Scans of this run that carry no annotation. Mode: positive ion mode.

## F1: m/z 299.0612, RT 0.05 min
strong (>30%): 268.996 285.028
medium (5-30%): 73.047 91.058 100.010 223.076 227.040 267.018 283.050 299.060
weak (<5%): 92.057 93.054 214.046

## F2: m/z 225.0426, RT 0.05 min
strong (>30%): 225.042
medium (5-30%): 211.009
weak (<5%): 73.048 75.044 91.057 93.055 207.033 207.054 209.011 209.031

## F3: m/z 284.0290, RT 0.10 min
strong (>30%): 269.978
medium (5-30%): 91.058 95.976 162.924 267.999 270.002

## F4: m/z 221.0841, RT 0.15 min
strong (>30%): 73.047 91.058
medium (5-30%): 221.085
weak (<5%): 111.080 206.162

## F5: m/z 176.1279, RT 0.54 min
strong (>30%): 88.076 132.102 176.130
medium (5-30%): 58.066 69.034 87.044 99.044 100.076 106.049 114.092 134.043 158.117
weak (<5%): 71.050 158.061

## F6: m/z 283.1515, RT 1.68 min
strong (>30%): 283.151
medium (5-30%): 91.057 268.974
weak (<5%): 207.838 265.104

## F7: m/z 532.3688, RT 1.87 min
strong (>30%): 74.097
medium (5-30%): 57.070 218.941
weak (<5%): 97.097 103.851 133.086 303.315

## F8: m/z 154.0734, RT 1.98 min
strong (>30%): 70.066 154.074
medium (5-30%): 55.055 112.027 126.079

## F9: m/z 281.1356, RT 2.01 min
strong (>30%): 237.109 281.135
medium (5-30%): 73.047 91.058 179.068 209.078 266.999
weak (<5%): 193.083 225.043 265.019

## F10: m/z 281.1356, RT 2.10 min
strong (>30%): 281.135
medium (5-30%): 251.125
weak (<5%): 73.047 91.058 219.889 237.109 266.998

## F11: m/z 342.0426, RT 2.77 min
strong (>30%): 283.005 324.032 342.042
medium (5-30%): 255.011
weak (<5%): 149.023 167.034 227.016 284.013 291.052 296.037

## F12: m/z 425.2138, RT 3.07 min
strong (>30%): 191.068 223.130 393.187
medium (5-30%): 149.057 207.099 209.078 220.152 251.124 263.126 293.134 303.336 375.176 391.210 425.212

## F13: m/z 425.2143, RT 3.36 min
strong (>30%): 293.136
medium (5-30%): 125.021 209.077 219.176 249.146 393.187
weak (<5%): 59.050 74.097 109.929 267.119 306.179 321.167 391.213 425.209

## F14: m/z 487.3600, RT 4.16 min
strong (>30%): 487.359
medium (5-30%): 74.097 302.195
weak (<5%): 121.835 160.975 258.754 279.776 303.331 469.334

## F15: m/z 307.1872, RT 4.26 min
strong (>30%): 307.188
medium (5-30%): 58.066 91.055 92.058 214.244 289.177
weak (<5%): 57.070 93.061 93.070 105.070 107.086 109.102 215.247 303.322

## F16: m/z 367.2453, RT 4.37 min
strong (>30%): 367.244
medium (5-30%): 104.997 119.085 122.060 150.091 152.106 159.066 162.958 195.099 224.236 225.192 303.325

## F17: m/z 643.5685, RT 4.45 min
strong (>30%): 304.299
medium (5-30%): 58.066 91.055 212.237

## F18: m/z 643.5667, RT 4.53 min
strong (>30%): 304.299
medium (5-30%): 58.066 91.055 212.237

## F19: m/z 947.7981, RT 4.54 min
strong (>30%): 91.055 304.299
medium (5-30%): 212.237

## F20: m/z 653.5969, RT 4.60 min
strong (>30%): 91.055 304.299
medium (5-30%): 58.066 212.237

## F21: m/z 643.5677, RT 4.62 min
strong (>30%): 304.299
medium (5-30%): 58.066 91.055 212.237

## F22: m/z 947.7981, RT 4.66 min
strong (>30%): 304.299
medium (5-30%): 91.055 212.237

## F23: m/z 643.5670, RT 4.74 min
strong (>30%): 304.299
medium (5-30%): 58.066 91.055 212.237

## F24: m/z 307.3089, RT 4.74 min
strong (>30%): 91.055 92.058 307.309
medium (5-30%): 58.066 59.069 93.061 213.240 214.244 215.247
weak (<5%): 60.072 94.065 212.237

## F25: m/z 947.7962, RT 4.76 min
strong (>30%): 304.299
medium (5-30%): 91.055 212.237

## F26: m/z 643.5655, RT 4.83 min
strong (>30%): 304.299
medium (5-30%): 58.066 91.055 212.237

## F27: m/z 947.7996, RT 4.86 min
strong (>30%): 91.055 304.299
medium (5-30%): 212.237

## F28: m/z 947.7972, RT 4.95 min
strong (>30%): 304.299
medium (5-30%): 91.055 212.237

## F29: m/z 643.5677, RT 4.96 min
strong (>30%): 304.299
medium (5-30%): 58.066 91.055 212.237

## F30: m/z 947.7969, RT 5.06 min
strong (>30%): 304.299
medium (5-30%): 91.055 212.237

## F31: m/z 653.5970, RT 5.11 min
strong (>30%): 304.299
medium (5-30%): 58.066 91.055 212.237

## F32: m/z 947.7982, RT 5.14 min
strong (>30%): 304.299
medium (5-30%): 91.055 212.237

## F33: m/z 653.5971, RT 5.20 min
strong (>30%): 91.055 304.299
medium (5-30%): 58.066 212.237

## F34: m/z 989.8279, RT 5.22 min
strong (>30%): 304.299
medium (5-30%): 91.055 212.237

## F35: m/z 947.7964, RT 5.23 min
strong (>30%): 304.299
medium (5-30%): 91.055 212.237

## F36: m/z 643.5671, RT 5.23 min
strong (>30%): 304.299
medium (5-30%): 58.066 91.055 212.237

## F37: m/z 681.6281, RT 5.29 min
strong (>30%): 91.055 304.299 332.330
medium (5-30%): 58.066 212.237 240.268

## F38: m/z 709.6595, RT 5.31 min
strong (>30%): 91.055 332.330
medium (5-30%): 58.066 240.268

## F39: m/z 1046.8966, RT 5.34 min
strong (>30%): 91.055 332.331 333.334
medium (5-30%): 92.058 240.268 241.272

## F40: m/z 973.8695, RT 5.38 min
strong (>30%): 332.331
medium (5-30%): 91.055 240.268

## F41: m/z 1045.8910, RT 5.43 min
strong (>30%): 91.055 332.331
medium (5-30%): 240.268

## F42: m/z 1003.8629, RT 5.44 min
strong (>30%): 332.331
medium (5-30%): 91.055 240.268

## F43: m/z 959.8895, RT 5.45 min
strong (>30%): 332.331
medium (5-30%): 91.055 240.268

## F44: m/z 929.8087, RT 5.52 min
strong (>30%): 91.055 332.330
medium (5-30%): 240.268

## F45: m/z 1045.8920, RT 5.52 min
strong (>30%): 332.330
medium (5-30%): 91.055 240.268

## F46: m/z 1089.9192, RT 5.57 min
strong (>30%): 332.330
medium (5-30%): 91.055 240.268

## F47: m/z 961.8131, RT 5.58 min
strong (>30%): 91.055 332.330
medium (5-30%): 240.268

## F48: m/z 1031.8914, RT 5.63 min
strong (>30%): 91.055 360.362
medium (5-30%): 268.299
weak (<5%): 361.366

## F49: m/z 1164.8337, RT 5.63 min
strong (>30%): 360.362
medium (5-30%): 91.055 268.299
weak (<5%): 361.365

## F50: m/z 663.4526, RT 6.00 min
strong (>30%): 327.077 383.140 439.203 495.265 551.328
medium (5-30%): 57.071 607.391
weak (<5%): 55.028 147.117 251.047 663.455

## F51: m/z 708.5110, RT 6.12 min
strong (>30%): 383.140 439.203 495.265 551.327 607.390
medium (5-30%): 57.071 327.077 663.454
weak (<5%): 55.028 251.047

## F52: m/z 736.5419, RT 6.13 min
strong (>30%): 74.097
medium (5-30%): 57.071 439.203 495.265 551.328
weak (<5%): 327.078 383.140 607.389

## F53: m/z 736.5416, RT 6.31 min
strong (>30%): 74.097
medium (5-30%): 57.070 439.202 495.265 551.327
weak (<5%): 327.077 383.140 607.389

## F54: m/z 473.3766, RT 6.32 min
strong (>30%): 74.097 249.067 305.129 361.192
medium (5-30%): 57.070 417.254

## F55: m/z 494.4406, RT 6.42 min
strong (>30%): 74.097
medium (5-30%): 57.070
weak (<5%): 71.086 89.060

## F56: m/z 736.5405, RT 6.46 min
strong (>30%): 74.097
medium (5-30%): 57.071 439.204 495.266
weak (<5%): 383.143 551.328 607.391

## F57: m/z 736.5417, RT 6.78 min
strong (>30%): 74.097 551.328
medium (5-30%): 57.070 218.087 345.162 439.202 495.266 607.389 663.452
weak (<5%): 85.076 218.061 289.098 303.334

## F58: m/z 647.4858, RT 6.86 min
strong (>30%): 519.365
medium (5-30%): 74.097 207.099 219.852 263.125 559.393
weak (<5%): 57.070 71.086 121.101 303.338 313.273 335.215 407.275 519.455

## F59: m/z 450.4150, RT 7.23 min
strong (>30%): 74.097
medium (5-30%): 57.071
weak (<5%): 312.726 338.308

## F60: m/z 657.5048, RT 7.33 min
strong (>30%): 657.508
medium (5-30%): 74.097 303.335 319.223 339.288 375.250
weak (<5%): 57.940 482.975

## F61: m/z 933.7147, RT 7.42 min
strong (>30%): 933.715
medium (5-30%): 67.055 69.883 81.070 95.086 303.308 303.345 319.224 385.913 454.771 634.177 637.476 653.469

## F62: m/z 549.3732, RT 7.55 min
strong (>30%): 549.373
medium (5-30%): 219.266 279.743 303.319 417.337

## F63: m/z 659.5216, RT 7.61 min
strong (>30%): 659.520
medium (5-30%): 74.097 130.159 303.320 530.374 586.434

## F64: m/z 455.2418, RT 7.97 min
strong (>30%): 455.241
medium (5-30%): 142.938 387.174
weak (<5%): 89.060 196.165 224.749 375.281

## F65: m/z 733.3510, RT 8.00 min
strong (>30%): 371.162 385.178
medium (5-30%): 733.351

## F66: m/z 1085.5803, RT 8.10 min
strong (>30%): 383.183 385.178
medium (5-30%): 142.938 384.188 745.369 747.365
weak (<5%): 385.121

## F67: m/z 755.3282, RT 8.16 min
strong (>30%): 218.076 595.416 675.371 693.382
medium (5-30%): 118.017 197.007 201.003 229.886 303.319 344.787 464.205 546.320 593.424 697.056

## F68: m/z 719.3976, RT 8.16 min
strong (>30%): 719.398
medium (5-30%): 357.150 371.164 385.179 599.452
weak (<5%): 79.931 224.751 238.795 294.773 415.185 599.544 624.167 690.086 700.677

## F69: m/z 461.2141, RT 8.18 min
strong (>30%): 415.182 433.193
medium (5-30%): 379.161 381.170 397.172 451.202
weak (<5%): 54.920 191.093 277.005 316.689 438.198

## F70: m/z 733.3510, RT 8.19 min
strong (>30%): 371.162 385.178
medium (5-30%): 74.097 733.348
weak (<5%): 63.056 95.059 224.748 346.399 540.906

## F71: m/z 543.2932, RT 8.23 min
strong (>30%): 543.294
medium (5-30%): 89.060 108.036 142.939 204.112 222.122 409.655

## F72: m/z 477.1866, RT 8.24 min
strong (>30%): 411.128 431.154 449.165
medium (5-30%): 91.054 189.039 383.096 391.099 393.112 395.137 397.327 409.112 413.145 436.160 454.169

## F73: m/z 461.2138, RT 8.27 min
strong (>30%): 415.182 433.192
medium (5-30%): 379.160 397.172 451.203
weak (<5%): 277.005 438.202

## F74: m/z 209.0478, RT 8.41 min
strong (>30%): 203.938
medium (5-30%): 185.928 186.935 203.959 204.947 209.048
weak (<5%): 117.959 136.901

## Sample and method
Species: Streptomyces sp.
Acquired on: Q Exactive HF
Study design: Non-targeted metabolomics of extracts from Streptomyces isolates, intended for natural product discovery in a teaching class. Extracts of several isolates are compared with a media blank and a QC mix.
Project: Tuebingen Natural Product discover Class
